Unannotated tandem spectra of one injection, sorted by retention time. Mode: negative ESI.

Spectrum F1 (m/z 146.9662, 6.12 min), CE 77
<peaks>
61.9885 [100%]
</peaks>

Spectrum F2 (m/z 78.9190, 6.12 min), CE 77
<peaks>
65.5653 [2%]
68.3951 [2%]
78.9190 [100%]
</peaks>

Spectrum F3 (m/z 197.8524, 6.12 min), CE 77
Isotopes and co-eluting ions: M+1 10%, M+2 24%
<peaks>
61.9885 [100%]
</peaks>

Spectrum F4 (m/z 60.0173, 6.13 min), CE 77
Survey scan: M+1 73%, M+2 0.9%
<peaks>
60.0173 [100%]
</peaks>

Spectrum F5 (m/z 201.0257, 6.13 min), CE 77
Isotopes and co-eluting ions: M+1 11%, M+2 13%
<peaks>
59.0139 [100%]
157.0358 [7%]
201.0266 [5%]
</peaks>

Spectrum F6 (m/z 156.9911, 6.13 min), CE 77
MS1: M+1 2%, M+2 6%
<peaks>
55.9741 [6%]
59.0139 [100%]
73.9807 [6%]
</peaks>

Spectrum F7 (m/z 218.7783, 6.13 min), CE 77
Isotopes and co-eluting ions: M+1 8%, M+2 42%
<peaks>
78.9190 [32%]
80.9170 [100%]
218.7785 [36%]
</peaks>

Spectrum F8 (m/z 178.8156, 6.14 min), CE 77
<peaks>
78.9188 [22%]
80.9169 [35%]
147.0025 [5%]
178.8153 [100%]
</peaks>

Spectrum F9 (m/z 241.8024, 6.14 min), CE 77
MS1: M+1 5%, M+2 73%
<peaks>
61.9885 [100%]
</peaks>

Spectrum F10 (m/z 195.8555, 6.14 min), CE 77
<peaks>
46.3193 [5%]
61.9885 [100%]
145.5020 [5%]
</peaks>

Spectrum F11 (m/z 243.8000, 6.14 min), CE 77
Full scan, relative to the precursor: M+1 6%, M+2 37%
<peaks>
59.0138 [4%]
61.9885 [100%]
243.8010 [5%]
</peaks>

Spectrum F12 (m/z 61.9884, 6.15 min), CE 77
<peaks>
45.9935 [7%]
61.9885 [100%]
</peaks>

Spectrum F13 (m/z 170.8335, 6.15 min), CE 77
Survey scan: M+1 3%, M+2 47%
<peaks>
45.5723 [5%]
47.3058 [5%]
51.5473 [5%]
101.5861 [5%]
121.6380 [5%]
140.6826 [5%]
170.8336 [100%]
</peaks>

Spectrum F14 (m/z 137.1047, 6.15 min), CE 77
<peaks>
46.0017 [2%]
93.0349 [3%]
137.1048 [100%]
</peaks>

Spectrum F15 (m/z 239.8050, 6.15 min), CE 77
<peaks>
61.9885 [100%]
</peaks>

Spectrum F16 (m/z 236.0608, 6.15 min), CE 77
<peaks>
59.0139 [100%]
122.8957 [6%]
154.0580 [24%]
156.0612 [6%]
</peaks>

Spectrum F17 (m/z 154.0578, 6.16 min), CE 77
<peaks>
47.9995 [100%]
154.0577 [4%]
</peaks>

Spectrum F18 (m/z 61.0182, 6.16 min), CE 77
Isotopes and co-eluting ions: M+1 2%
<peaks>
61.0182 [100%]
</peaks>

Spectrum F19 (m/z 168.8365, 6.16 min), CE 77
<peaks>
42.9252 [5%]
44.9091 [4%]
48.9493 [3%]
73.8890 [4%]
74.9291 [4%]
75.9743 [3%]
87.0042 [4%]
89.0608 [4%]
98.9869 [4%]
117.9726 [4%]
118.0223 [3%]
121.0764 [4%]
129.0123 [3%]
129.1399 [4%]
136.8379 [4%]
141.0295 [4%]
161.0401 [3%]
168.8366 [100%]
</peaks>

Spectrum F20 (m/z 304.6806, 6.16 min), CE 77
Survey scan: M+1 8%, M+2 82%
<peaks>
64.8822 [9%]
78.9190 [98%]
80.9169 [100%]
304.6807 [76%]
</peaks>

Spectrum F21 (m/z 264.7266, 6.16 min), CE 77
<peaks>
59.0140 [18%]
78.9188 [23%]
80.9170 [100%]
264.7256 [44%]
</peaks>

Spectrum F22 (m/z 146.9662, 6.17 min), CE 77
<peaks>
61.9885 [100%]
</peaks>

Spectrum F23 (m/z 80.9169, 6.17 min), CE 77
<peaks>
45.5485 [2%]
53.6451 [2%]
55.1224 [2%]
55.2660 [2%]
57.7860 [2%]
70.8219 [2%]
70.8991 [2%]
75.8681 [2%]
80.9170 [100%]
</peaks>

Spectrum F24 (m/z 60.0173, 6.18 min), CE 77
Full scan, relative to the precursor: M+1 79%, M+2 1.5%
<peaks>
60.0173 [100%]
</peaks>

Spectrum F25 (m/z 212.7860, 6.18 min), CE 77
<peaks>
78.9190 [100%]
212.7859 [28%]
</peaks>

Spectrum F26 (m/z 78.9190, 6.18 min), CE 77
<peaks>
40.5590 [2%]
42.4401 [1%]
44.3267 [1%]
44.7627 [1%]
44.9120 [1%]
54.3491 [1%]
55.0295 [2%]
59.6772 [2%]
60.5412 [1%]
63.2308 [2%]
63.7851 [1%]
64.6615 [2%]
64.8877 [2%]
67.5156 [1%]
68.2482 [2%]
71.5056 [2%]
76.1534 [2%]
78.9190 [100%]
</peaks>

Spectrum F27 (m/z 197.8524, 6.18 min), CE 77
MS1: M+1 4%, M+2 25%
<peaks>
45.9935 [9%]
61.9885 [100%]
78.3217 [4%]
</peaks>

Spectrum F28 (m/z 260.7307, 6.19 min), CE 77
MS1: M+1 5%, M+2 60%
<peaks>
78.9190 [83%]
80.9169 [100%]
260.7308 [81%]
</peaks>

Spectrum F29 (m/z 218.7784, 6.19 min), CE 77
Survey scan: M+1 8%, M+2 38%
<peaks>
78.9191 [34%]
80.9169 [100%]
218.7784 [35%]
</peaks>

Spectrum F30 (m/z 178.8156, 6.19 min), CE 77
<peaks>
46.0969 [4%]
68.5693 [3%]
78.9192 [20%]
80.9172 [31%]
124.4475 [4%]
141.3687 [4%]
178.8154 [100%]
</peaks>

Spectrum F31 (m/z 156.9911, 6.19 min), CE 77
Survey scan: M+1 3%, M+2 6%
<peaks>
50.1682 [7%]
59.0139 [100%]
61.7017 [7%]
66.6407 [6%]
69.6783 [6%]
149.0007 [7%]
</peaks>

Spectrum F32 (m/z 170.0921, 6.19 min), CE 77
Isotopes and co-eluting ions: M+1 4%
<peaks>
72.0095 [51%]
80.9171 [26%]
153.0659 [100%]
170.0927 [45%]
</peaks>

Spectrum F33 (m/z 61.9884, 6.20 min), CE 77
<peaks>
45.9935 [7%]
61.9885 [100%]
</peaks>

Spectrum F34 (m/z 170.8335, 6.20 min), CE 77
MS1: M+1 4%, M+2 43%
<peaks>
62.8855 [4%]
69.0462 [3%]
70.9863 [3%]
170.8335 [100%]
</peaks>

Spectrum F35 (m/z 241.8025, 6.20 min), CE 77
<peaks>
61.9885 [100%]
241.8033 [4%]
</peaks>

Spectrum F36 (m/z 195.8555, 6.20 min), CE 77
<peaks>
61.9885 [100%]
</peaks>

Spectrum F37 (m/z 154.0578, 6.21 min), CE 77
<peaks>
47.9995 [100%]
154.0578 [5%]
</peaks>

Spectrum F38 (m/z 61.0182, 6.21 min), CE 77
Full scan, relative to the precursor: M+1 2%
<peaks>
61.0182 [100%]
</peaks>

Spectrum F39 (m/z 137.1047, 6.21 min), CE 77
<peaks>
90.0963 [2%]
137.1048 [100%]
</peaks>

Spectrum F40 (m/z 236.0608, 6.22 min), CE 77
<peaks>
58.0677 [5%]
59.0139 [100%]
61.9082 [6%]
101.1128 [7%]
102.0722 [7%]
140.9014 [6%]
154.0579 [42%]
160.8320 [6%]
184.1346 [7%]
191.9834 [6%]
</peaks>

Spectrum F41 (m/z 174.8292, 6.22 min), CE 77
<peaks>
41.0239 [10%]
46.5765 [9%]
74.1161 [9%]
77.9821 [9%]
120.6696 [10%]
174.8288 [100%]
</peaks>

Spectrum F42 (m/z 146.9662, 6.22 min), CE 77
<peaks>
61.9885 [100%]
</peaks>

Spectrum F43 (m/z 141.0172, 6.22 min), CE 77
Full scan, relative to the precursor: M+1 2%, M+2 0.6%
<peaks>
59.0139 [100%]
</peaks>

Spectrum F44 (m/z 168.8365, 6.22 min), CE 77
<peaks>
41.4395 [3%]
133.2061 [3%]
168.8367 [100%]
</peaks>

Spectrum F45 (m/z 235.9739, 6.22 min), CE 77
<peaks>
57.0364 [7%]
59.0140 [100%]
121.1377 [6%]
154.0580 [53%]
188.8317 [6%]
210.8890 [6%]
</peaks>

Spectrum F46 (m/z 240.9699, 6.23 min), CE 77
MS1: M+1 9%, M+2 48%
<peaks>
59.0139 [100%]
61.9884 [13%]
67.9453 [8%]
108.0850 [8%]
144.0078 [8%]
202.8137 [8%]
</peaks>

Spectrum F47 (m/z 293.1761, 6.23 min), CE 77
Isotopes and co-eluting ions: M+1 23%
<peaks>
71.0142 [5%]
105.0843 [5%]
167.8932 [6%]
192.1156 [7%]
220.1468 [47%]
221.1550 [100%]
221.1820 [6%]
236.1055 [60%]
</peaks>

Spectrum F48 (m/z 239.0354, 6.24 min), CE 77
<peaks>
60.2747 [4%]
61.9885 [100%]
</peaks>

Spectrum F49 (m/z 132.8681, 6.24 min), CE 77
<peaks>
49.6361 [3%]
102.2071 [3%]
114.4472 [3%]
132.8681 [100%]
</peaks>

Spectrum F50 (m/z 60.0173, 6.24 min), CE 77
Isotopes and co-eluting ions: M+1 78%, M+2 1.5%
<peaks>
60.0173 [100%]
</peaks>

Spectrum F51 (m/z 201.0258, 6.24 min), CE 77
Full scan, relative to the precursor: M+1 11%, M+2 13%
<peaks>
59.0140 [100%]
157.0364 [5%]
201.0263 [6%]
</peaks>

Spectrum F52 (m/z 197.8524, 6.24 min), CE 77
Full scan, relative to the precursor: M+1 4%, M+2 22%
<peaks>
61.9885 [100%]
</peaks>

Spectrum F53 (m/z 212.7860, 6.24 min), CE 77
<peaks>
78.9189 [100%]
169.1348 [7%]
212.7854 [27%]
</peaks>

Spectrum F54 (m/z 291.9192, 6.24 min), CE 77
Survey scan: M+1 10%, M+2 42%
<peaks>
154.0583 [46%]
174.9012 [17%]
217.9686 [12%]
244.8153 [15%]
253.9457 [36%]
255.9432 [100%]
291.9206 [21%]
</peaks>

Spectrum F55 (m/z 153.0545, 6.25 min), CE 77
<peaks>
46.9963 [12%]
47.9995 [100%]
</peaks>

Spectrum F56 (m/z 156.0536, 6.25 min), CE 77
<peaks>
47.9997 [4%]
49.9954 [100%]
</peaks>

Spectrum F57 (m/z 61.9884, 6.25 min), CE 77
<peaks>
45.9935 [7%]
61.9885 [100%]
</peaks>

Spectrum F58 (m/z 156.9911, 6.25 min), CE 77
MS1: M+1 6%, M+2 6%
<peaks>
44.0207 [6%]
45.9763 [8%]
59.0139 [100%]
</peaks>

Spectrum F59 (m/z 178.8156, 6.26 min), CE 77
<peaks>
56.7341 [11%]
70.8062 [10%]
73.8220 [9%]
78.9192 [22%]
80.9171 [35%]
108.3903 [11%]
143.5526 [10%]
157.2093 [12%]
178.8156 [100%]
</peaks>

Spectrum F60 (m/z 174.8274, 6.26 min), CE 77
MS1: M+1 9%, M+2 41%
<peaks>
40.6692 [6%]
41.2971 [6%]
57.1256 [8%]
97.8237 [7%]
150.2585 [6%]
174.8289 [100%]
</peaks>

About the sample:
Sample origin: Escherichia coli
MS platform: Thermo Orbitrap Exploris 240
Sample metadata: dose: 4x MIC; time: 4 h; material: bacterial cell pellet; strain: clinical isolate
Title: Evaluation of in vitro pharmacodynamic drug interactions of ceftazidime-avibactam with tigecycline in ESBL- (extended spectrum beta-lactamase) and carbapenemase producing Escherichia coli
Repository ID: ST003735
